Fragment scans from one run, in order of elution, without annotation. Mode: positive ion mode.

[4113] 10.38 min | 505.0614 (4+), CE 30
146.094	20
155.099	27
164.105	10
168.107	13
175.096	9
177.112	100
193.050	9
199.125	42
199.627	9
221.139	57
221.640	7
229.652	7
237.076	11
243.152	25
265.165	17
283.175	11
309.191	6
327.201	7

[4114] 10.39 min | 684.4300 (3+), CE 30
155.099	18
177.112	100
199.125	29
207.639	19
221.139	53
229.652	29
243.152	25
251.665	32
265.164	15
273.678	23
295.691	20
673.083	14
678.756	73
679.090	56
679.424	38
684.431	79
863.536	14
885.550	14

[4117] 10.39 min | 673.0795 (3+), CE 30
146.094	15
155.099	20
168.107	10
175.096	13
177.112	100
177.614	8
178.116	8
199.125	50
199.627	11
221.139	69
221.640	12
229.652	19
243.152	29
251.665	17
265.165	20
273.677	9
283.175	13
668.740	9

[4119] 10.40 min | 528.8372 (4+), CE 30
146.094	15
155.099	25
177.112	100
199.125	42
207.639	14
221.139	61
229.652	23
243.152	30
251.665	22
265.165	18
270.841	11
273.678	18
285.516	13
295.692	11
300.191	11
520.327	13
520.574	14
635.389	10

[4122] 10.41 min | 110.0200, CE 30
78.585	20
97.423	100
99.413	22

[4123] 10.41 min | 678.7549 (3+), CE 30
146.094	8
155.099	16
175.097	15
177.112	100
199.126	33
207.639	16
221.139	55
229.652	24
243.152	29
251.665	29
265.164	15
273.678	19
283.175	15
327.202	9
353.217	10
371.228	9
842.022	9
886.046	12

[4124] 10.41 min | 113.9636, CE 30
51.932	13
57.863	18
58.146	14
61.464	15
67.923	100
96.851	15
97.421	25
97.427	32

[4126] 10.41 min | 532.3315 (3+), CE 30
117.054	9
117.091	8
124.081	13
133.086	100
155.099	8
177.112	49
193.050	27
199.125	15
205.107	12
221.138	29
229.652	9
237.076	28
243.151	10
243.650	9
251.665	9
511.650	9
511.984	10
517.324	8

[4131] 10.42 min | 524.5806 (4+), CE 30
146.094	15
155.099	20
177.112	100
193.050	23
199.125	37
207.639	12
221.139	59
221.641	11
229.652	21
237.076	28
243.152	30
251.665	19
265.165	20
270.840	12
273.678	17
283.175	10
285.516	9
353.217	9

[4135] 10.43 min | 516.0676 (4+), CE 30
146.094	20
155.099	26
164.104	10
168.107	14
175.097	9
177.112	100
177.614	7
199.125	41
221.139	53
221.640	8
229.652	8
243.152	25
265.165	14
283.175	12
327.202	7
337.253	10
462.268	23
480.278	8

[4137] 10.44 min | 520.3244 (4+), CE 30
146.094	18
155.099	26
168.107	8
175.097	10
177.112	100
193.050	15
199.125	42
207.639	11
221.139	65
221.640	11
229.652	16
237.076	31
238.079	12
243.152	28
251.665	14
265.165	18
281.102	13
283.175	10

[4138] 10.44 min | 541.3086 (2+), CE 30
80.055	6
87.044	15
89.060	74
102.067	4
110.036	13
133.086	42
149.023	24
177.112	17
193.050	100
194.053	7
221.138	7
237.076	78
238.079	7
281.103	4
532.797	8
828.518	9
872.542	5

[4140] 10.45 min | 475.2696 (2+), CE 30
88.023	15
89.060	59
110.036	100
110.538	12
133.086	31
149.023	8
177.112	8
193.050	23
237.076	14
281.102	22
295.147	10
317.160	12
325.128	17
339.173	10
369.155	14
458.245	15
458.745	8
466.756	10

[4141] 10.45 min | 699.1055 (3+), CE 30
155.099	17
177.112	100
199.125	34
221.139	52
229.652	29
243.152	25
251.665	30
265.165	14
273.678	21
283.176	14
693.432	45
693.765	68
694.099	36
694.430	14
699.106	64
863.535	15
907.566	14
908.066	13

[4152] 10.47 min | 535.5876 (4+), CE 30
155.099	21
177.112	100
199.125	39
207.639	14
221.139	64
221.640	10
229.652	20
243.151	34
251.665	18
265.165	18
270.840	11
273.678	13
283.175	11
285.516	10
464.269	49
482.279	16
500.291	16
518.304	14

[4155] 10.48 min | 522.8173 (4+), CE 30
146.094	24
155.099	31
164.104	9
168.107	14
175.096	9
177.112	100
178.115	6
190.120	6
199.125	38
199.627	8
221.139	40
221.640	8
243.152	14
265.164	9
283.176	10
327.202	9
371.229	7
415.254	6

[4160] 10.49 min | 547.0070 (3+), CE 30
117.091	9
124.081	13
131.070	7
133.086	100
155.099	13
177.112	51
193.050	9
199.125	17
205.107	9
221.138	30
229.652	10
237.076	11
243.152	15
243.650	7
251.665	10
265.165	8
273.678	7
532.002	8

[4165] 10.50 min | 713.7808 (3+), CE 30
155.099	22
177.112	100
199.125	22
207.639	20
221.139	56
229.652	30
243.151	26
251.665	31
265.165	19
273.678	35
283.175	14
295.691	22
708.106	45
708.441	58
708.773	38
713.781	72
929.581	14
952.091	13

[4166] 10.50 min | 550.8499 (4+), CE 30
155.099	20
177.112	100
199.125	40
207.639	15
221.139	66
221.640	12
229.652	23
243.152	34
251.665	20
265.165	19
270.841	12
273.678	16
285.515	17
300.191	15
542.339	21
542.589	22
546.595	13
546.846	16

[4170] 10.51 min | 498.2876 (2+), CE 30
89.060	35
110.036	38
110.538	18
126.022	33
133.086	18
193.050	8
199.148	7
208.064	10
209.133	13
213.164	8
227.143	13
227.179	7
281.102	9
319.243	16
337.253	38
462.268	100
463.270	12
480.278	19

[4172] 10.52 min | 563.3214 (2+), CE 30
87.044	15
89.060	62
110.036	15
133.086	38
149.023	27
177.112	13
193.049	100
194.053	7
221.139	5
237.076	81
238.079	6
281.102	5
554.809	8
563.322	5
872.542	7
916.566	4

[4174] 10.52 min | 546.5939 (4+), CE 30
155.099	20
177.112	100
193.050	38
199.125	38
207.639	12
221.139	67
221.640	11
229.652	25
237.076	34
243.152	29
251.665	18
265.164	21
270.840	14
273.678	12
283.175	11
285.516	11
295.692	11
300.191	10

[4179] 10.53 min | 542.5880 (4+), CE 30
155.099	23
168.107	9
175.097	11
177.112	100
199.125	40
207.639	9
221.139	61
221.640	12
229.652	15
237.076	10
243.152	32
243.653	9
251.665	16
265.164	17
270.840	10
273.678	10
281.102	9
283.175	12

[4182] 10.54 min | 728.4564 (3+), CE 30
155.099	17
175.097	14
177.112	100
199.125	27
221.138	55
229.652	30
243.151	21
251.665	33
273.677	21
283.175	12
295.690	15
717.440	14
722.781	54
723.117	63
723.448	32
723.784	18
728.457	88
929.574	15

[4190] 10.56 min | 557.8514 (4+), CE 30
155.099	18
175.097	9
177.112	100
199.125	37
207.639	14
221.138	64
221.639	9
229.652	21
243.151	29
251.665	22
265.164	19
270.840	11
273.678	14
283.175	12
285.516	10
300.191	11
309.190	11
353.218	8

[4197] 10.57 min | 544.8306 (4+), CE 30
155.099	30
164.104	11
168.107	15
175.097	11
177.112	100
177.614	5
178.115	6
190.120	7
199.125	42
199.627	7
221.139	48
221.640	7
243.152	15
265.165	11
283.175	11
327.201	8
371.228	7
415.254	6

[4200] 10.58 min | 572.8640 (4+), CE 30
177.112	100
199.126	38
207.639	15
221.139	62
221.641	13
229.652	25
243.152	27
251.665	27
265.165	19
270.839	14
273.678	17
285.516	15
295.692	13
564.354	16
564.604	18
564.856	13
568.858	20
569.112	16

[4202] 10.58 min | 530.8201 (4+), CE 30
146.094	23
149.023	11
155.099	25
168.107	16
175.097	16
177.112	100
190.120	10
191.091	9
193.050	26
199.125	41
219.123	9
221.139	57
229.652	10
237.076	41
243.152	24
265.164	18
283.174	12
327.201	10

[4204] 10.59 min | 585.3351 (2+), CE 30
87.044	13
89.060	61
110.036	15
133.086	38
149.024	23
177.112	12
193.050	100
194.053	7
221.139	6
237.076	81
238.079	7
281.103	6
325.129	5
576.823	10
577.324	5
585.338	6
916.568	7
960.596	5

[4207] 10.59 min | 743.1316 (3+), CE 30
155.099	18
177.112	100
199.126	18
207.639	14
221.139	46
221.640	14
229.652	26
243.151	28
251.665	38
252.166	13
273.677	19
737.459	59
737.791	77
738.124	29
738.460	30
743.133	99
995.605	14
996.117	14

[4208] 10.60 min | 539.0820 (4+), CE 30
149.023	13
155.099	20
175.096	18
177.112	100
191.091	12
193.050	41
199.125	32
221.139	60
229.652	14
235.118	10
237.076	88
243.152	25
251.665	15
258.654	10
265.164	15
281.101	9
828.517	13
842.493	12

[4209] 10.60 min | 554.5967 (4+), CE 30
155.099	20
168.107	10
175.097	12
177.112	100
193.049	32
199.125	34
221.139	53
229.652	17
237.076	73
243.151	19
251.665	11
265.164	14
273.678	10
281.102	41
283.175	11
546.085	9
550.339	11
872.542	10

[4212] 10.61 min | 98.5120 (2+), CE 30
52.937	6
55.055	14
56.943	9
57.935	13
67.820	25
67.824	27
70.066	10
72.938	13
78.535	6
79.055	39
80.059	6
81.070	100
82.613	5
87.004	20
113.963	10
138.054	6
160.695	7
170.700	6

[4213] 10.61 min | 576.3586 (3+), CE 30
124.081	12
131.070	8
133.086	100
149.023	15
155.099	8
177.112	50
193.049	48
199.125	14
205.107	9
221.138	24
229.652	10
237.076	76
243.152	11
251.664	9
273.678	7
561.352	11
576.361	8
916.566	8

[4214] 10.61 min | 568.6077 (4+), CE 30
168.107	12
175.096	10
177.112	100
193.050	39
199.125	37
207.639	11
221.138	66
221.640	10
229.652	20
237.076	76
238.079	10
243.151	28
251.664	18
265.165	21
270.840	12
273.678	14
283.175	10
309.191	10

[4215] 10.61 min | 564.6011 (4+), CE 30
155.099	21
168.107	11
175.097	10
177.112	100
199.125	41
207.639	11
221.139	66
221.640	10
229.652	18
237.076	11
243.152	30
251.665	12
265.165	21
270.840	10
273.678	9
283.175	10
309.191	8
327.202	8

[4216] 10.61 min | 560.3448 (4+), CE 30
155.099	26
164.105	9
168.107	10
175.097	9
177.112	100
178.115	7
190.120	7
199.125	51
199.627	8
221.139	63
221.640	10
229.652	6
243.151	27
243.653	6
251.665	7
265.165	20
283.175	12
327.201	8

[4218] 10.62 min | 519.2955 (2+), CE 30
73.029	9
87.044	16
88.023	13
89.060	79
103.039	10
110.036	100
110.538	11
133.086	45
149.023	9
177.112	14
193.049	24
237.076	14
281.102	27
325.128	19
339.173	9
369.154	14
502.270	12
510.783	12

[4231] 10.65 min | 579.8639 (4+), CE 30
168.107	10
177.112	100
199.125	39
207.639	15
221.139	68
221.640	10
229.652	23
243.151	30
243.653	10
251.664	21
265.164	20
270.840	10
273.678	15
283.175	11
285.516	15
295.691	12
300.192	10
327.202	10

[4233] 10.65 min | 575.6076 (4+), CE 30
168.107	10
175.096	10
177.112	100
193.049	8
199.125	41
207.639	11
221.139	68
221.640	9
229.652	18
237.076	19
243.151	31
251.665	15
265.165	21
270.840	9
273.678	11
283.175	12
327.201	9
353.217	8

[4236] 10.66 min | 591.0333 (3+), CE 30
124.081	13
131.070	7
133.086	100
149.024	9
155.099	10
177.112	53
193.050	28
199.125	16
205.107	9
221.139	29
229.652	10
237.076	27
243.152	12
251.665	10
265.165	7
273.678	9
343.166	10
591.034	12

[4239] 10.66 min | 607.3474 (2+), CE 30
87.044	13
89.060	58
110.036	16
133.086	40
149.023	24
177.112	14
193.049	100
194.053	7
221.138	7
237.076	93
238.079	7
281.102	8
325.128	5
369.154	5
598.835	12
599.337	5
607.348	10
960.596	8

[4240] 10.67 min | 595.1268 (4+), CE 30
177.112	100
199.125	41
221.139	68
229.652	25
243.152	24
251.665	22
265.164	21
270.840	13
273.678	24
283.176	13
285.516	15
295.691	14
586.363	14
586.615	29
586.867	16
590.621	29
590.873	34
591.123	20

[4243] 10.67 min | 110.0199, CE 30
60.412	100
66.664	72
88.016	73
92.026	79

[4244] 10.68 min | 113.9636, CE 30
52.987	14
55.060	12
67.818	100
70.826	12
97.129	11
97.426	53
105.414	13
109.603	12

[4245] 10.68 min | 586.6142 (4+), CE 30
168.107	11
177.112	100
193.049	15
199.125	38
207.639	11
221.139	62
221.640	13
229.652	19
237.076	30
238.079	11
243.151	27
251.665	16
265.165	21
270.840	11
273.678	12
281.102	20
283.175	12
309.191	10

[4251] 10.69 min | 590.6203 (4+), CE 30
175.097	7
177.112	75
193.050	31
199.125	27
207.639	7
221.139	46
221.640	7
229.652	15
237.076	100
238.079	14
243.152	19
251.664	16
265.165	12
270.840	7
273.678	11
283.175	9
285.515	9
309.191	7

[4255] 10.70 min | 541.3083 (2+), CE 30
87.044	20
88.023	13
89.060	96
103.039	14
110.036	100
110.538	10
133.086	56
149.023	10
177.112	19
193.049	26
237.076	14
281.102	26
325.128	20
339.173	8
369.154	12
369.700	7
524.282	11
532.795	13

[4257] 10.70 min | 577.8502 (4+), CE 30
164.104	9
168.107	16
175.097	12
177.112	100
177.614	6
178.115	6
190.120	9
193.050	6
199.125	43
199.627	8
221.139	54
221.640	8
237.076	7
243.151	15
265.165	11
283.175	12
327.202	8
371.228	6

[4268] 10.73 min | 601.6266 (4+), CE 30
175.097	9
177.112	100
199.125	40
207.638	17
221.139	62
221.641	10
229.652	25
243.151	26
251.665	23
265.164	20
270.840	17
273.678	16
283.175	12
285.516	15
295.691	13
299.139	31
300.191	11
309.192	10

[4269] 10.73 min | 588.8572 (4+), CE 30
164.104	10
168.107	18
175.096	10
177.112	100
177.614	7
178.116	6
190.120	8
199.125	44
199.627	8
221.138	54
221.640	8
237.076	8
243.152	17
265.164	14
283.175	10
327.202	9
371.228	7
415.255	6

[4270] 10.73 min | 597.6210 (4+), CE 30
175.096	12
177.112	100
193.050	11
199.125	35
207.639	11
221.139	62
221.640	10
229.652	22
237.076	16
243.151	28
251.665	20
265.164	24
270.840	10
273.678	13
283.175	12
285.517	9
300.191	9
309.191	10

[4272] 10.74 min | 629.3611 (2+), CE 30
87.044	11
89.060	52
110.036	19
133.086	38
149.023	21
177.112	12
193.049	78
194.053	5
221.138	7
237.076	100
238.079	8
281.102	9
325.129	5
611.843	4
620.848	13
621.350	6
629.361	15
1004.622	9

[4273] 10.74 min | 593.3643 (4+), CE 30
164.104	8
168.107	12
175.097	10
177.112	100
190.120	9
193.050	15
199.125	43
199.627	12
221.139	67
221.640	10
229.652	9
237.076	35
238.079	11
243.152	31
251.665	9
265.165	22
283.175	10
309.191	9

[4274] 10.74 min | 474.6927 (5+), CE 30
168.107	17
175.097	8
177.112	100
178.116	6
190.120	6
199.125	40
199.627	6
221.138	49
221.640	9
237.077	5
243.152	27
265.164	17
283.175	13
309.191	7
327.202	10
371.225	7
415.255	8
459.281	6

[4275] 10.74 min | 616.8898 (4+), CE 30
175.096	10
177.112	100
199.125	34
207.638	10
221.139	56
229.652	23
243.151	24
251.665	24
265.164	19
270.840	11
273.677	16
285.516	11
317.705	12
608.377	16
608.627	14
612.635	21
612.885	37
613.135	18

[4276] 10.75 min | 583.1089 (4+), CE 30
175.097	15
177.112	100
191.092	12
193.049	32
199.125	30
207.639	11
221.138	60
221.640	15
229.652	19
235.118	9
237.076	82
243.152	25
251.664	19
258.654	10
265.165	20
273.678	13
283.175	10
930.553	13

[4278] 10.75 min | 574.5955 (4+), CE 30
168.107	18
175.097	18
177.112	100
191.091	9
193.050	22
199.125	45
206.114	8
219.123	9
221.139	63
221.640	12
228.128	10
229.652	13
237.076	61
243.152	31
251.664	10
265.165	17
281.102	8
283.176	12

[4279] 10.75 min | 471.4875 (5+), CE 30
164.104	13
168.107	13
175.097	9
177.112	100
177.614	9
178.116	6
190.120	7
199.126	39
199.628	6
219.123	6
221.138	41
239.148	6
243.152	15
265.165	8
283.176	11
371.229	5
415.257	7
453.299	7

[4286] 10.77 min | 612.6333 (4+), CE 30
175.096	5
177.112	54
193.050	29
199.125	20
207.639	7
221.139	29
221.641	6
229.652	11
237.076	100
238.079	14
243.152	14
251.665	10
265.165	9
273.678	9
281.103	9
283.175	7
295.691	6
317.704	5

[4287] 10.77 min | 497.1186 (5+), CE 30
177.112	100
199.125	36
207.639	9
221.139	61
229.652	14
243.151	17
251.665	15
256.165	8
265.165	18
270.841	11
273.678	9
283.175	11
285.516	11
295.691	13
300.192	10
309.191	7
317.705	8
591.360	7

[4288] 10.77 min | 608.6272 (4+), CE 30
177.112	100
180.102	59
193.050	14
199.125	37
207.639	14
221.139	63
229.652	20
237.076	19
243.152	32
251.665	18
265.165	21
270.840	11
273.678	14
285.516	12
303.171	54
325.129	12
484.245	28
605.124	10

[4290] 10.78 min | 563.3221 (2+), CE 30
87.044	20
88.023	14
89.060	90
103.039	13
110.036	100
110.538	9
133.086	52
149.024	9
177.112	19
193.050	25
237.076	15
281.102	31
325.128	18
369.155	13
391.712	8
546.297	9
554.809	13
555.311	8

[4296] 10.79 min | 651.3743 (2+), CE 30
110.036	21
133.086	38
149.023	27
177.112	13
193.049	100
194.053	7
221.138	6
229.652	4
237.076	88
238.079	8
281.102	9
325.128	6
369.155	5
633.858	4
642.862	14
643.363	7
651.375	19
1048.648	7

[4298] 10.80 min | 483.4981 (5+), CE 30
168.107	9
175.096	8
177.112	100
178.115	6
190.120	6
199.125	34
199.627	6
221.138	48
221.641	8
239.149	6
243.152	25
251.665	8
265.165	14
283.176	14
327.200	9
377.284	7
459.281	7
547.328	6

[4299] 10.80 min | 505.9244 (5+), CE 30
177.112	100
199.125	39
207.639	10
221.139	57
221.641	9
229.652	14
243.152	25
251.665	17
265.164	14
270.840	10
273.678	11
283.176	11
285.516	10
295.691	11
300.191	15
309.191	8
317.704	10
327.201	9

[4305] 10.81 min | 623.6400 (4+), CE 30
175.096	10
177.112	100
199.125	35
207.639	14
221.139	56
221.640	11
229.652	23
243.152	27
251.665	23
256.164	9
265.165	19
270.840	13
273.678	15
283.176	11
285.516	11
295.691	12
309.191	9
353.217	11

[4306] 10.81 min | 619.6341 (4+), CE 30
175.097	14
177.112	100
193.049	12
199.125	43
207.639	14
221.139	65
221.640	12
229.652	21
237.076	21
243.152	34
243.653	11
251.665	18
265.165	22
270.841	10
273.678	14
283.176	12
300.191	9
309.192	9

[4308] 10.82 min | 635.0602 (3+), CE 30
131.070	6
133.086	81
149.023	17
155.099	7
177.112	44
193.050	39
199.125	15
221.139	25
229.652	8
237.076	100
238.079	15
243.151	11
251.664	9
265.164	7
273.677	6
281.102	8
283.175	7
635.060	12

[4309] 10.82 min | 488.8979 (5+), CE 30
168.107	15
175.097	8
177.112	100
177.614	7
190.119	9
199.125	41
199.627	6
207.065	6
221.139	44
221.640	6
243.151	16
265.165	12
283.175	11
327.202	10
371.229	6
415.254	6
459.280	7
547.332	5

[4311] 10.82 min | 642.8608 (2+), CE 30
89.060	42
110.036	20
133.086	33
149.023	14
177.112	13
193.050	39
221.138	5
237.076	100
238.079	9
281.102	8
325.128	4
1048.648	6

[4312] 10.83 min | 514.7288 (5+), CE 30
177.112	100
190.120	9
199.125	40
207.638	9
221.138	59
229.652	15
243.151	24
251.665	16
265.165	15
270.840	8
273.678	13
283.175	12
285.516	11
300.192	12
480.278	14
498.287	9
508.119	12
591.360	10

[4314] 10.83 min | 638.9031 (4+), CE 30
177.112	100
199.125	33
207.639	13
221.138	52
229.652	21
243.152	22
251.665	24
265.164	14
273.678	16
283.175	11
630.390	11
630.642	17
630.891	14
634.648	28
634.898	48
635.148	28
635.398	16
638.907	12

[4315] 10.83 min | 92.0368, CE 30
52.019	100
89.002	65

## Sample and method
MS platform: Thermo Scientific Q Exactive Plus
